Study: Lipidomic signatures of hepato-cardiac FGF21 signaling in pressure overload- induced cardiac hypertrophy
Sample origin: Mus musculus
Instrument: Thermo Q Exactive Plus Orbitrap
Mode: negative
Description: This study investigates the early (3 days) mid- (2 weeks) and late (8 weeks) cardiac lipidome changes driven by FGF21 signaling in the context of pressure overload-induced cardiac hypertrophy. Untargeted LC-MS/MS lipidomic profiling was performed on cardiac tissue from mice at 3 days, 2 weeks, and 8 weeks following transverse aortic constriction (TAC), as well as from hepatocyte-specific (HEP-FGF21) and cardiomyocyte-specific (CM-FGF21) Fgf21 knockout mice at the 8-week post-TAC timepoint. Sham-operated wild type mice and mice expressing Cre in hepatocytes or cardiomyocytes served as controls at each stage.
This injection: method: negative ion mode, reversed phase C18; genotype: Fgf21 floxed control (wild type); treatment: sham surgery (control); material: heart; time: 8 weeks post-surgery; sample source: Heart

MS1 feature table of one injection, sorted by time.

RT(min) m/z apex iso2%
16.53 399.010 6.4e4 -
16.53 385.011 6.0e4 -
16.54 178.887 1.4e5 -
16.56 693.038 6.2e4 -
16.57 187.888 3.9e5 -
16.57 158.892 3.4e5 -
16.57 206.942 2.7e5 -
16.57 248.826 1.5e5 -
16.57 447.028 9.2e4 -
16.57 332.856 7.6e4 -
16.57 172.889 7.5e4 -
16.57 421.012 6.8e4 -
16.57 517.031 6.2e4 -
16.57 653.045 6.1e4 -
16.57 557.026 6.1e4 -
16.57 581.044 5.8e4 -
16.58 200.939 2.8e5 -
16.58 330.858 1.2e5 -
16.58 156.980 8.6e4 -
16.58 238.932 6.8e4 -
16.58 235.931 6.0e4 -
16.59 541.051 6.3e4 -
16.59 537.018 5.9e4 -
16.59 161.888 5.8e4 -
16.60 212.997 6.9e4 -
16.60 335.014 6.0e4 -
16.62 505.012 6.4e4 -
16.62 689.064 6.2e4 -
16.63 275.141 6.6e4 -
16.63 655.061 6.3e4 -
16.63 485.025 6.0e4 -
16.63 549.038 6.0e4 -
16.64 230.988 7.8e4 -
16.64 397.031 7.8e4 -
16.64 255.026 6.4e4 -
16.66 165.836 1.5e5 -
16.66 201.801 1.3e5 -
16.66 419.033 9.1e4 -
16.66 191.082 8.8e4 -
16.66 174.828 7.7e4 -
16.66 433.049 6.3e4 -
16.66 173.071 6.0e4 -
16.66 265.120 5.9e4 -
16.68 515.052 5.9e4 -
16.71 176.858 2.7e5 -
16.72 529.031 9.9e4 -
16.72 230.988 7.5e4 -
16.72 245.004 7.0e4 -
16.72 334.998 5.8e4 -
16.73 659.036 6.0e4 -
16.74 301.012 8.4e4 -
16.74 175.888 8.1e4 -
16.74 187.097 6.3e4 -
16.74 248.996 5.8e4 -
16.76 543.047 7.8e4 -
16.76 235.931 6.2e4 -
16.76 363.010 5.9e4 -
16.76 161.888 5.9e4 -
16.76 531.027 5.9e4 -
16.78 176.858 2.7e5 -
16.78 164.888 1.1e5 -
16.78 224.998 6.3e4 -
16.79 212.997 8.2e4 -
16.81 158.892 3.0e5 -
16.82 230.988 5.8e4 -
16.83 264.991 6.5e4 -
16.84 160.885 1.7e5 -
16.84 205.098 7.5e4 -
16.84 317.007 6.7e4 -
16.84 336.993 6.0e4 -
16.85 259.001 1.1e5 -
16.85 395.035 5.8e4 -
16.87 177.907 5.9e4 -
16.88 367.021 6.5e4 -
16.90 657.057 6.6e4 -
16.90 248.996 5.9e4 -
16.91 433.012 8.9e4 -
16.91 242.176 6.2e4 -
16.91 513.019 5.9e4 -
16.91 509.024 5.9e4 -
16.92 403.022 8.0e4 -
16.92 162.887 6.1e4 -
16.93 353.025 8.1e4 -
16.93 307.003 7.8e4 -
16.93 575.053 6.6e4 -
16.94 230.931 1.1e5 -
16.94 218.877 1.0e5 -
16.94 338.858 7.5e4 -
16.94 238.932 7.4e4 -
16.94 633.038 6.4e4 -
16.95 383.016 9.2e4 -
16.95 425.111 6.3e4 -
16.95 230.988 6.0e4 -
16.95 252.991 5.8e4 -
16.95 358.996 5.8e4 -
16.96 250.995 1.2e5 -
16.96 180.889 6.7e4 -
16.96 193.815 6.5e4 -
16.96 467.034 6.1e4 -
16.99 609.558 6.8e4 -
17.00 653.045 7.1e4 -
17.00 385.031 6.1e4 -
17.01 381.233 6.2e4 -
17.01 435.028 6.2e4 -
17.01 174.076 5.9e4 -
17.01 413.006 5.8e4 -
17.02 321.018 8.4e4 -
17.02 172.889 7.9e4 -
17.04 263.772 6.1e4 -
17.04 627.029 5.8e4 -
17.05 647.053 6.2e4 -
17.06 202.993 8.3e4 -
17.07 176.858 2.8e5 -
17.07 230.987 5.9e4 -
17.09 212.997 7.6e4 -
17.10 323.169 6.0e4 -
17.11 746.616 1.2e5 -
17.12 206.972 9.6e4 -
17.12 317.007 5.9e4 -
17.14 268.986 6.7e4 -
17.14 236.869 6.1e4 -
17.14 269.002 5.9e4 -
17.15 240.825 2.1e5 -
17.15 218.877 9.6e4 -
17.15 332.856 8.0e4 -
17.15 513.019 6.8e4 -
17.15 615.046 6.5e4 -
17.15 232.930 5.9e4 -
17.16 467.014 6.7e4 -
17.16 221.024 6.5e4 -
17.19 353.005 5.9e4 -
17.20 665.044 6.7e4 -
17.21 261.775 6.9e4 -
17.22 233.870 5.8e4 -
17.23 319.003 7.4e4 -
17.25 399.010 7.2e4 -
17.31 230.988 6.4e4 -
17.36 176.858 2.9e5 -
17.39 483.046 6.6e4 -
17.42 218.877 8.5e4 -
17.43 176.858 3.0e5 -
17.43 481.013 6.1e4 -
17.45 245.004 6.8e4 -
17.45 429.037 6.3e4 -
17.48 212.997 6.8e4 -
17.51 589.032 7.4e4 -
17.51 844.597 7.2e4 -
17.54 629.025 6.0e4 -
17.55 218.877 8.5e4 -
17.56 435.028 5.8e4 -
17.58 289.012 7.7e4 -
17.58 389.006 7.7e4 -
17.58 230.988 7.0e4 -
17.59 746.615 1.2e5 -
17.59 199.850 1.1e5 -
17.59 224.826 6.7e4 -
17.59 541.051 5.9e4 -
17.60 487.021 8.0e4 -
17.62 627.029 6.3e4 -
17.62 254.006 6.1e4 -
17.63 218.877 9.8e4 -
17.65 158.892 2.5e5 -
17.65 230.988 6.0e4 -
17.68 214.993 9.8e4 -
17.68 218.877 9.4e4 -
17.68 625.050 7.0e4 -
17.68 545.026 6.9e4 -
17.68 223.108 6.0e4 -
17.68 531.010 5.9e4 -
17.68 517.031 5.8e4 -
17.69 239.014 5.8e4 -
17.70 176.858 3.0e5 -
17.71 483.009 6.7e4 -
17.71 693.038 5.9e4 -
17.71 573.057 5.8e4 -
17.73 563.016 6.5e4 -
17.74 158.892 2.0e5 -
17.74 212.997 8.1e4 -
17.74 182.986 6.9e4 -
17.76 465.018 9.8e4 -
17.76 269.002 6.2e4 -
17.76 491.034 5.9e4 -
17.78 230.988 6.8e4 -
17.79 467.034 6.7e4 -
17.81 521.044 6.7e4 -
17.82 199.850 1.1e5 -
17.82 861.594 5.9e4 -
17.83 399.027 6.4e4 -
17.83 621.038 5.9e4 -
17.84 158.892 2.3e5 -
17.84 691.042 6.3e4 -
17.84 433.049 6.2e4 -
17.84 575.053 6.1e4 -
17.84 571.041 5.8e4 -
17.85 332.998 6.3e4 -
17.88 230.988 5.9e4 -
17.89 158.892 1.9e5 -
17.90 397.031 6.7e4 -
17.92 199.850 9.1e4 -
17.94 218.877 6.8e4 -
17.94 230.988 6.3e4 -
17.95 451.039 8.1e4 -
17.96 657.057 6.7e4 -
17.96 726.646 6.5e4 -
17.96 475.022 6.0e4 -
17.97 231.005 7.1e4 -
17.97 603.048 5.8e4 -
18.00 152.885 9.4e4 -
18.00 395.015 6.2e4 -
18.00 303.008 5.8e4 -
18.01 387.027 1.0e5 -
18.01 212.997 8.9e4 -
18.01 224.826 6.3e4 -
18.01 515.052 6.2e4 -
18.01 206.988 6.1e4 -
18.02 218.988 1.5e5 -
18.02 169.007 6.5e4 -
18.02 509.044 6.2e4 -
18.02 449.024 5.8e4 -
18.02 505.012 5.8e4 -
18.03 373.011 1.2e5 -
18.04 298.996 5.9e4 -
18.08 218.877 7.3e4 -
18.11 150.888 2.1e5 -
18.11 315.008 7.7e4 -
18.11 513.019 7.3e4 -
18.11 449.007 6.2e4 -
18.11 581.044 5.8e4 -
18.12 158.892 2.0e5 -
18.13 176.858 2.8e5 -
18.13 539.035 5.9e4 -
18.14 204.989 1.2e5 -
18.14 595.023 6.6e4 -
18.14 230.988 6.3e4 -
18.14 358.996 6.1e4 -
18.15 597.056 7.0e4 -
18.16 199.850 8.2e4 -
18.16 307.195 6.2e4 -
18.16 281.005 6.1e4 -
18.18 453.019 5.9e4 -
18.19 315.028 5.9e4 -
18.22 274.996 5.8e4 -
18.23 545.043 5.8e4 -
18.23 235.931 5.8e4 -
18.24 267.006 6.6e4 -
18.26 269.002 6.2e4 -
18.27 158.892 1.9e5 -
18.27 355.020 1.3e5 -
18.28 255.026 5.8e4 -
18.29 507.028 6.0e4 -
18.30 844.597 5.8e4 -
18.31 357.000 8.4e4 -
18.31 645.328 6.6e4 -
18.31 317.007 6.2e4 -
18.37 396.147 1.7e5 -
18.37 230.988 6.4e4 -
18.38 843.594 9.3e4 -
18.38 401.043 6.0e4 -
18.39 631.042 5.8e4 -
18.40 559.041 8.0e4 -
18.40 485.025 6.6e4 -
18.40 353.005 5.8e4 -
18.41 747.610 1.4e5 -
18.41 160.841 7.2e4 -
18.41 385.012 6.0e4 -
18.41 294.183 5.9e4 -
18.43 591.048 7.6e4 -
18.43 659.036 7.4e4 -
18.43 341.207 6.9e4 -
18.43 629.062 6.1e4 -
18.45 401.006 8.4e4 -
18.46 673.052 6.5e4 -
18.48 433.049 6.4e4 -
18.48 567.029 6.0e4 -
18.51 726.645 7.6e4 -
18.51 621.038 7.1e4 -
18.51 603.048 6.7e4 -
18.52 254.006 6.7e4 -
18.52 165.836 6.1e4 -
18.52 165.066 6.0e4 -
18.52 271.021 6.0e4 -
18.52 517.031 5.8e4 -
18.54 212.997 8.5e4 -
18.54 280.167 6.0e4 -
18.57 643.041 7.1e4 -
18.57 268.986 6.5e4 -
18.57 155.864 5.9e4 -
18.58 763.605 3.6e5 -
18.58 742.633 2.2e5 -
18.58 549.038 6.5e4 -
18.58 264.991 6.5e4 -
18.59 236.995 1.1e5 -
18.59 382.131 9.7e4 -
18.60 242.176 7.6e4 -
18.60 565.012 6.0e4 -
18.61 410.163 2.2e5 -
18.61 308.998 6.9e4 -
18.63 327.181 2.7e5 -
18.63 746.608 2.4e5 -
18.63 593.044 7.9e4 -
18.63 579.028 7.6e4 -
18.63 629.025 6.6e4 -
18.63 449.024 6.5e4 -
18.63 1045.861 6.4e4 -
18.66 565.049 6.4e4 -
18.67 395.035 5.8e4 -
18.69 391.002 6.8e4 -
18.69 633.037 6.2e4 -
18.69 284.997 6.0e4 -
18.70 201.087 6.5e4 -
18.70 275.141 6.0e4 -
18.71 743.636 1.0e5 -
18.71 764.608 1.0e5 -
18.71 647.053 6.8e4 -
18.71 230.988 6.6e4 -
18.71 839.620 6.2e4 -
18.71 395.016 6.1e4 -
18.72 297.147 2.8e5 -
18.72 481.013 8.1e4 -
18.72 569.024 6.6e4 -
18.72 274.996 5.9e4 -
18.72 760.586 5.9e4 -
18.72 655.061 5.9e4 -
18.72 425.259 5.8e4 -
18.73 341.004 1.1e5 -
18.73 183.009 7.4e4 -
18.73 707.054 6.7e4 -
18.74 173.100 1.1e5 -
18.74 307.195 7.7e4 -
18.74 193.815 6.4e4 -
18.74 321.211 6.2e4 -
18.74 573.057 5.9e4 -
18.75 429.037 6.4e4 -
18.77 353.201 2.5e5 -
18.77 175.087 6.9e4 -
18.78 309.175 2.5e5 -
18.78 353.216 1.1e5 -
18.78 441.253 6.5e4 -
18.78 421.012 6.1e4 -
18.79 279.164 2.8e5 -
18.79 659.036 5.9e4 -
18.80 293.180 3.1e5 -
18.80 266.152 1.1e5 -
18.80 312.168 1.1e5 -
18.80 424.178 1.1e5 -
18.80 214.098 8.7e4 -
18.80 230.987 7.2e4 -
18.80 443.016 5.9e4 -
18.81 191.082 9.2e4 -
18.81 411.095 8.9e4 -
18.81 473.283 7.1e4 -
18.81 323.169 6.9e4 -
18.81 1025.798 6.5e4 -
18.82 746.614 2.3e5 -
18.82 659.343 1.0e5 -
18.82 300.992 8.2e4 -
18.82 367.232 8.2e4 -
18.82 310.178 6.8e4 -
18.82 205.098 6.7e4 -
18.82 641.045 6.7e4 -
18.83 326.184 1.3e5 -
18.83 531.010 6.8e4 -
18.83 335.014 6.7e4 -
18.83 673.359 6.4e4 -
18.84 313.165 2.2e5 -
18.84 397.227 1.2e5 -
18.84 609.558 8.5e4 -
18.84 583.040 7.5e4 -
18.84 309.154 6.3e4 -
18.85 337.206 1.5e5 -
18.85 341.196 1.3e5 -
18.85 381.232 1.0e5 -
18.85 327.192 1.0e5 -
18.85 581.527 9.6e4 -
18.85 461.044 6.2e4 -
18.87 207.011 2.2e5 -
18.87 294.183 6.2e4 -
18.87 545.043 6.0e4 -
18.88 730.620 1.6e5 -
18.89 1044.858 9.3e4 -
18.89 425.110 8.3e4 -
18.89 423.008 7.5e4 -
18.90 533.043 7.4e4 -
18.90 623.054 6.9e4 -
18.90 417.018 6.3e4 -
18.90 591.028 5.9e4 -
18.90 573.020 5.9e4 -
18.91 218.129 1.1e5 -
18.92 463.023 9.8e4 -
18.92 545.026 7.9e4 -
18.93 181.053 9.0e4 -
18.93 491.054 6.6e4 -
18.93 164.996 6.6e4 -
18.93 657.057 6.2e4 -
18.93 401.042 6.1e4 -
18.93 523.060 5.9e4 -
18.94 509.044 7.1e4 -
18.94 477.038 7.0e4 -
18.94 735.583 6.6e4 -
18.94 673.052 6.3e4 -
